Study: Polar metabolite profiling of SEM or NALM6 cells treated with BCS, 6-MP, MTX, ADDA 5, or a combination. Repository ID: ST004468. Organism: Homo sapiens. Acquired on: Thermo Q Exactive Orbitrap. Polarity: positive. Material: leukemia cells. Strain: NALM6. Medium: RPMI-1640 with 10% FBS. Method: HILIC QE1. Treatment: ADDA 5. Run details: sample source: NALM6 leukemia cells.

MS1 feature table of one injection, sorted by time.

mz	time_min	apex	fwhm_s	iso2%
430.064	8.15	1.6e5	19	-
364.087	8.15	1.4e5	8	-
472.128	8.15	1.4e5	16	-
145.060	8.15	1.3e5	47	-
147.090	8.15	1.3e5	34	-
544.113	8.15	1.3e5	13	-
152.016	8.15	1.3e5	40	-
416.059	8.15	1.2e5	14	-
90.091	8.15	1.2e5	40	-
147.055	8.15	1.2e5	32	-
374.071	8.15	1.2e5	19	-
394.097	8.15	8.4e4	14	-
149.077	8.15	8.0e4	14	-
333.044	8.18	3.6e5	21	-
400.072	8.18	3.2e5	23	-
332.060	8.18	2.0e5	18	-
237.006	8.18	1.6e5	16	-
225.071	8.18	1.5e5	14	-
252.071	8.18	1.3e5	29	-
365.082	8.18	1.2e5	10	-
312.092	8.18	1.0e5	45	-
337.075	8.18	9.9e4	14	-
111.066	8.21	6.4e5	42	-
112.050	8.21	4.4e5	29	-
95.013	8.21	4.0e5	21	-
129.018	8.21	3.9e5	22	-
124.050	8.21	3.3e5	16	-
352.087	8.21	2.8e5	22	-
391.097	8.21	2.4e5	13	-
335.060	8.21	2.2e5	18	-
216.050	8.21	2.2e5	26	-
277.055	8.21	2.0e5	16	-
124.095	8.21	1.7e5	6	-
349.039	8.21	1.6e5	18	-
320.060	8.21	1.6e5	23	-
349.087	8.21	1.5e5	16	-
376.086	8.21	1.2e5	27	-
315.034	8.21	1.0e5	16	-
369.066	8.21	9.6e4	11	-
234.060	8.23	6.3e5	22	-
123.079	8.23	4.8e5	8	-
124.124	8.23	2.2e5	8	-
370.086	8.23	2.2e5	19	-
200.055	8.23	1.6e5	39	-
289.054	8.23	1.3e5	23	-
217.081	8.23	1.3e5	34	-
124.100	8.23	1.2e5	18	-
337.094	8.23	1.1e5	8	-
107.060	8.23	1.1e5	10	-
172.024	8.23	1.1e5	21	-
540.091	8.23	1.0e5	27	-
537.040	8.26	3.2e5	26	-
366.066	8.26	3.0e5	21	-
318.081	8.26	2.5e5	45	-
493.110	8.26	2.5e5	11	-
542.098	8.26	1.7e5	10	-
356.081	8.26	1.6e5	19	-
255.058	8.26	1.4e5	8	-
187.023	8.26	1.3e5	16	-
159.028	8.26	1.3e5	18	-
367.050	8.26	1.2e5	21	-
329.047	8.26	1.0e5	10	-
345.042	8.29	2.5e5	19	-
314.983	8.29	1.7e5	18	-
339.103	8.29	1.0e5	19	-
245.076	8.31	5.5e5	11	-
264.071	8.31	1.9e5	24	-
415.083	8.31	1.3e5	13	-
294.081	8.34	6.3e5	21	-
220.081	8.34	5.8e5	26	-
483.109	8.34	5.2e5	5	-
221.076	8.34	5.1e5	18	-
190.071	8.34	2.5e5	34	-
157.060	8.34	2.3e5	24	-
181.990	8.34	2.1e5	34	-
249.071	8.34	1.8e5	16	-
363.052	8.34	1.6e5	14	-
74.023	8.34	1.5e5	19	-
356.058	8.34	1.5e5	8	-
303.081	8.34	1.4e5	24	-
196.081	8.34	1.3e5	19	-
134.057	8.34	1.2e5	8	-
233.040	8.34	1.2e5	18	-
305.049	8.34	1.2e5	24	-
313.011	8.34	1.1e5	8	-
161.082	8.34	1.1e5	45	-
323.060	8.34	1.1e5	19	-
219.995	8.34	1.0e5	14	-
216.086	8.34	9.5e4	10	-
498.108	8.37	4.9e5	10	-
155.042	8.37	4.4e5	6	-
393.102	8.37	3.8e5	16	-
176.055	8.37	2.3e5	29	-
340.087	8.37	1.9e5	37	-
203.113	8.37	1.8e5	11	-
366.102	8.37	1.4e5	27	-
157.133	8.37	1.1e5	19	-
267.083	8.37	1.0e5	8	-
111.091	8.39	6.2e5	11	-
508.109	8.39	4.0e5	11	-
148.051	8.39	3.7e5	19	-
355.067	8.39	1.9e5	16	-
200.183	8.39	1.4e5	69	-
87.044	8.39	1.3e5	10	-
168.068	8.39	1.2e5	24	-
553.998	8.39	1.2e5	13	-
537.190	8.39	1.2e5	13	-
323.108	8.39	9.8e4	18	-
131.034	8.42	5.9e5	14	-
132.054	8.42	4.3e5	11	-
85.028	8.42	3.5e5	11	-
252.107	8.42	3.4e5	13	-
338.118	8.42	3.1e5	11	-
192.024	8.42	2.0e5	18	-
342.139	8.42	1.9e5	14	-
155.045	8.42	1.5e5	13	-
131.085	8.42	1.3e5	18	-
196.006	8.42	1.2e5	18	-
360.092	8.42	1.2e5	22	-
352.320	8.42	9.1e4	13	-
148.079	8.45	2.4e5	8	-
100.039	8.45	1.8e5	71	-
195.135	8.45	1.2e5	45	-
148.108	8.47	5.3e5	11	-
98.984	8.47	4.5e5	10	-
198.051	8.47	4.4e5	6	-
351.032	8.47	4.1e5	8	-
148.013	8.47	3.7e5	18	-
143.056	8.47	2.3e5	21	-
602.025	8.47	1.9e5	14	-
156.042	8.47	1.7e5	13	-
80.049	8.47	1.5e5	8	-
112.075	8.47	1.2e5	24	-
91.723	8.47	1.2e5	29	-
84.064	8.47	8.5e4	26	-
118.065	8.47	8.4e4	19	-
309.226	8.47	8.3e4	32	-
107.060	8.47	6.2e4	16	-
180.050	8.50	2.6e5	18	-
395.160	8.50	1.3e5	14	-
384.114	8.50	1.0e5	13	-
166.108	8.53	3.7e5	11	-
222.029	8.56	5.7e5	19	-
184.005	8.56	3.3e5	24	-
166.026	8.56	1.7e5	16	-
152.034	8.56	1.6e5	81	-
264.047	8.56	1.3e5	21	-
187.080	8.56	1.1e5	13	-
389.120	8.58	6.4e5	16	-
399.129	8.58	5.7e5	6	-
118.061	8.58	5.1e5	16	-
184.007	8.58	4.3e5	13	-
238.044	8.58	4.1e5	16	-
427.105	8.58	3.5e5	11	-
184.090	8.58	3.2e5	14	-
421.110	8.58	2.4e5	10	-
604.059	8.58	1.9e5	11	-
184.053	8.58	1.7e5	6	-
117.066	8.58	1.5e5	27	-
182.919	8.58	1.3e5	8	-
228.232	8.58	1.3e5	39	-
282.132	8.58	9.1e4	27	-
242.126	8.61	3.3e5	6	-
86.096	8.61	2.3e5	19	-
161.082	8.61	9.8e4	32	-
113.034	8.61	8.4e4	14	-
139.123	8.64	6.4e5	26	-
126.055	8.64	6.0e5	13	-
400.147	8.64	4.2e5	23	-
110.057	8.64	4.1e5	14	-
115.039	8.64	3.7e5	15	-
350.071	8.64	3.6e5	11	-
444.379	8.64	3.3e5	16	-
184.057	8.64	3.2e5	16	-
761.588	8.64	2.2e5	6	-
184.049	8.64	2.0e5	18	-
205.191	8.64	1.9e5	105	-
117.102	8.64	1.9e5	19	-
97.028	8.64	1.6e5	21	-
340.027	8.64	1.6e5	21	-
410.373	8.64	1.2e5	34	-
72.081	8.64	1.2e5	53	-
234.148	8.64	1.0e5	23	-
112.087	8.64	9.5e4	16	-
95.060	8.64	8.8e4	11	-
152.070	8.64	6.5e4	11	-
145.049	8.66	4.6e5	13	-
196.119	8.66	3.4e5	48	-
124.124	8.66	3.0e5	11	-
124.050	8.66	2.5e5	21	-
345.105	8.66	1.7e5	18	-
124.099	8.66	1.4e5	10	-
122.071	8.66	1.3e5	26	-
164.067	8.66	1.3e5	34	-
174.128	8.66	1.2e5	39	-
197.103	8.66	1.1e5	18	-
115.123	8.66	1.1e5	8	-
99.068	8.66	1.1e5	11	-
188.072	8.66	1.1e5	15	-
263.049	8.66	1.1e5	19	-
